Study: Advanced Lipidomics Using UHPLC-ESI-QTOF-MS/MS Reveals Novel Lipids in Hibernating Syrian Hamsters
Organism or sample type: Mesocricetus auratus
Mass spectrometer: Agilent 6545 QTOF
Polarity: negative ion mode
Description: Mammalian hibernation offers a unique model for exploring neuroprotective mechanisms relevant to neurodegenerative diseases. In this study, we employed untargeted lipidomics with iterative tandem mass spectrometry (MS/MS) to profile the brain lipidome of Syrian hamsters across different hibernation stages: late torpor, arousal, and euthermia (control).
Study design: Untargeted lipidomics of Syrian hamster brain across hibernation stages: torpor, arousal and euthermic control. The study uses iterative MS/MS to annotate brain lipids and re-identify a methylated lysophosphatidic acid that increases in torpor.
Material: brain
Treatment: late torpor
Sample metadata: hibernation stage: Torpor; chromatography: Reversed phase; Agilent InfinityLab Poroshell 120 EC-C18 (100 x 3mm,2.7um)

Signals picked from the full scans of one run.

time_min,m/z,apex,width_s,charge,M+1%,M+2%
2.41,655.472,1.2e3,3,1,53,-
2.41,349.214,1.1e3,3,-,-,-
2.41,393.242,9.5e2,3,-,-,-
2.41,677.455,9.0e2,3,1,46,-
2.41,553.401,8.8e2,3,-,-,-
2.41,363.209,6.8e2,2,-,-,-
2.41,545.210,1.2e3,3,-,-,-
2.50,452.277,1.3e3,3,1,36,-
2.50,469.027,9.5e2,33,-,-,-
2.50,169.972,8.3e2,9,-,-,-
2.51,504.999,7.2e2,8,-,-,-
2.51,356.280,6.6e2,4,-,-,-
2.51,200.892,1.5e3,115,-,-,-
2.52,361.259,1.4e3,3,-,-,-
2.52,305.215,1.1e3,20,-,-,-
2.53,349.274,1.6e3,6,1,26,-
2.55,102.974,7.4e2,10,-,-,-
2.57,607.472,1.4e3,2,1,35,-
2.58,467.239,4.4e3,4,1,29,-
2.58,401.216,3.7e3,4,1,25,93
2.58,549.241,2.6e3,4,1,28,-
2.58,259.243,2.1e3,3,1,22,-
2.58,629.454,1.9e3,2,-,-,-
2.58,580.360,1.9e3,4,1,40,-
2.58,631.244,1.6e3,4,1,34,-
2.58,1224.233,1.5e3,4,1,39,-
2.58,529.400,1.1e3,4,-,-,-
2.58,521.210,1.0e3,3,-,-,-
2.58,361.190,6.7e2,3,-,-,-
2.58,439.207,6.4e2,3,-,-,-
2.59,411.230,1.8e3,3,1,19,-
2.59,388.211,1.7e3,4,-,-,-
2.59,369.242,1.2e3,3,-,-,-
2.59,325.213,1.1e3,3,-,-,-
2.59,491.239,9.3e2,4,-,-,-
2.59,285.222,6.6e2,3,-,-,-
2.60,636.349,2.5e3,4,1,40,-
2.60,800.355,7.6e2,4,-,-,-
2.60,387.216,7.4e2,3,-,-,-
2.61,718.352,1.2e3,4,1,46,-
2.63,299.258,6.6e2,27,-,-,-
2.66,227.201,2.0e3,8,1,19,-
2.66,204.940,9.2e2,60,-,-,-
2.66,526.293,8.4e2,4,-,-,-
2.66,361.259,4.8e3,4,1,27,-
2.66,361.236,1.2e3,5,-,-,-
2.66,443.239,7.9e2,2,-,-,-
2.68,478.293,2.0e3,4,1,38,-
2.68,698.287,1.0e3,4,-,-,-
2.69,534.281,2.0e3,4,1,34,-
2.69,616.283,1.3e3,4,1,29,-
2.70,172.957,6.9e2,6,-,-,-
2.71,430.296,8.5e2,3,1,38,-
2.71,358.250,6.5e2,38,-,-,-
2.73,170.969,1.2e3,23,-,-,-
2.74,169.984,8.9e2,11,-,-,-
2.75,528.309,9.2e2,3,-,-,-
2.77,662.364,2.1e3,4,1,31,-
2.77,744.367,9.1e2,4,1,59,-
2.78,346.275,8.7e2,2,-,-,-
2.80,305.248,1.6e3,3,-,-,-
2.80,382.296,1.2e3,3,-,-,-
2.85,599.319,5.0e3,3,1,27,10
2.85,461.290,1.0e3,3,-,-,-
2.85,642.299,1.8e3,4,1,30,-
2.86,560.297,2.5e3,4,1,34,-
2.86,724.302,9.8e2,3,-,-,-
2.86,169.972,6.8e2,5,-,-,-
2.90,524.299,3.9e3,5,1,27,-
2.90,528.309,3.6e3,4,1,36,-
2.90,546.280,1.1e3,4,-,-,-
2.90,610.312,6.9e2,4,-,-,-
2.90,411.251,1.1e3,4,-,-,-
2.90,655.421,8.8e2,4,1,63,-
2.92,341.305,1.1e3,3,-,-,-
2.92,433.272,9.3e2,4,-,-,-
2.92,242.175,6.5e2,12,-,-,-
2.94,437.291,1.2e3,3,1,30,-
2.95,461.290,5.3e3,3,1,30,-
2.95,285.181,2.6e3,279,-,-,-
2.99,239.067,8.8e2,49,-,-,-
3.00,387.251,9.2e2,3,-,-,-
3.00,469.026,1.1e3,31,-,-,-
3.00,469.006,9.8e2,25,-,-,-
3.00,102.974,8.7e2,18,-,-,-
3.05,239.061,1.9e3,4,-,-,-
3.06,436.283,3.8e3,3,-,-,-
3.06,223.027,3.0e3,3,1,22,-
3.06,313.078,1.1e3,4,-,-,-
3.06,633.509,9.5e2,2,1,49,-
3.06,707.235,8.7e2,4,-,-,-
3.06,623.237,8.2e2,3,-,-,-
3.06,518.291,7.9e2,6,-,-,-
3.07,511.473,4.5e3,3,1,42,11
3.07,353.215,4.3e3,3,1,27,63
3.07,501.242,3.1e3,4,1,34,-
3.07,481.400,1.4e3,4,1,37,-
3.07,663.522,1.1e3,2,1,47,-
3.07,459.231,9.1e2,5,1,34,34
3.07,377.228,8.4e2,4,-,-,-
3.07,363.230,8.2e2,4,-,-,-
3.07,615.458,7.6e2,3,-,-,-
3.07,675.542,6.9e2,3,-,-,-
3.07,321.241,6.7e2,3,-,-,-
3.08,583.245,2.8e3,3,1,29,-
3.08,1176.233,1.8e3,4,1,49,-
3.08,340.207,1.7e3,5,-,-,-
3.08,533.455,1.2e3,3,1,54,-
3.08,351.220,1.0e3,3,-,-,-
3.08,541.233,9.4e2,4,-,-,-
3.08,661.526,6.6e2,2,-,-,-
3.09,665.245,1.1e3,4,-,-,-
3.09,697.461,7.1e2,2,-,-,-
3.10,375.275,1.2e3,3,-,-,-
3.14,355.264,5.2e3,4,1,31,-
3.15,169.984,1.2e3,22,-,-,-
3.15,293.248,1.1e3,3,-,-,-
3.17,358.295,4.6e3,3,1,27,-
3.20,544.301,1.7e3,5,1,35,-
3.20,451.283,6.7e2,3,-,-,-
3.21,626.304,1.1e3,4,-,-,-
3.21,708.308,7.8e2,4,-,-,-
3.24,110.007,1.3e3,58,-,-,-
3.25,480.325,1.1e3,18,-,-,-
3.25,582.376,9.1e2,3,-,-,-
3.26,507.416,1.3e3,5,1,38,-
3.26,366.226,1.3e3,5,1,40,-
3.26,377.236,1.0e3,4,-,-,-
3.26,567.250,9.2e2,5,-,-,-
3.26,815.254,7.6e2,5,-,-,-
3.27,527.257,4.4e3,4,1,23,-
3.27,563.504,3.7e3,3,1,37,17
3.27,389.245,1.4e3,5,1,23,29
3.27,585.486,1.3e3,3,1,51,-
3.27,691.261,1.3e3,5,1,41,-
3.27,485.247,1.2e3,4,1,37,-
3.27,347.257,1.1e3,6,-,-,-
3.27,667.489,1.1e3,3,1,40,-
3.27,701.556,8.7e2,3,-,-,-
3.27,649.252,8.1e2,5,-,-,-
3.27,749.492,8.1e2,3,-,-,-
3.27,471.249,6.7e2,3,-,-,-
3.28,609.260,2.8e3,5,1,30,-
3.28,1202.250,1.6e3,4,1,42,-
3.28,403.244,1.2e3,3,-,-,-
3.28,689.538,1.1e3,4,1,55,-
3.28,733.251,7.9e2,5,-,-,-
3.28,481.323,6.5e2,10,-,-,-
3.31,413.267,2.4e3,4,1,31,-
3.31,495.270,9.2e2,4,-,-,-
3.32,429.247,9.9e2,4,-,-,-
3.32,431.242,8.5e2,2,-,-,-
3.34,158.938,1.2e3,16,-,-,-
3.34,401.239,7.0e2,80,-,-,-
3.35,480.311,3.9e3,4,1,25,-
3.35,562.312,8.0e2,3,-,-,-
3.35,102.974,6.5e2,5,-,-,-
3.36,324.290,1.2e3,4,-,-,-
3.39,365.246,1.4e3,2,-,-,-
3.39,441.279,1.2e3,3,-,-,-
3.39,375.272,7.6e2,3,-,-,-
3.40,349.275,1.6e3,3,1,26,-
3.40,585.509,8.3e2,3,-,-,-
3.40,367.242,7.7e2,3,-,-,-
3.41,480.322,1.4e3,5,-,-,-
3.41,169.984,1.1e3,20,-,-,-
3.41,434.327,9.2e2,4,1,33,-
3.45,487.326,1.9e3,5,1,34,-
3.45,664.379,1.4e3,4,1,35,-
3.45,519.292,9.9e2,5,1,52,-
3.45,746.383,9.3e2,5,-,-,-
3.46,396.217,8.2e2,4,-,-,-
3.47,506.324,9.7e2,3,-,-,-
3.52,239.067,1.1e3,18,-,-,-
3.52,451.328,1.1e3,45,-,-,-
3.52,670.309,8.4e2,4,-,-,-
3.52,341.269,8.0e2,35,-,-,-
3.52,440.285,7.0e2,5,-,-,-
3.52,127.054,6.5e2,5,-,-,-
3.53,375.272,4.8e3,4,1,33,47
3.53,423.270,4.0e3,5,1,25,-
3.53,277.183,3.5e3,5,1,20,-
3.53,291.199,2.9e3,4,1,27,-
3.53,305.214,2.8e3,4,-,-,-
3.53,413.233,2.8e3,3,1,28,-
3.53,726.318,2.5e3,4,1,36,12
3.53,409.242,2.4e3,3,1,22,30
3.53,395.278,2.3e3,4,1,37,-
3.53,441.278,1.7e3,4,-,-,-
3.53,808.321,1.7e3,4,1,37,-
3.53,319.230,1.3e3,6,-,-,-
3.53,374.275,1.2e3,3,-,-,-
3.53,427.306,1.2e3,5,1,39,-
3.53,588.307,1.1e3,4,-,-,-
3.53,449.257,9.1e2,3,-,-,-
3.53,394.282,8.4e2,3,-,-,-
3.53,355.265,7.7e2,3,-,-,-
3.53,667.532,7.6e2,3,-,-,-
3.53,132.922,6.5e2,11,-,-,-
3.54,585.509,5.1e3,4,1,35,7
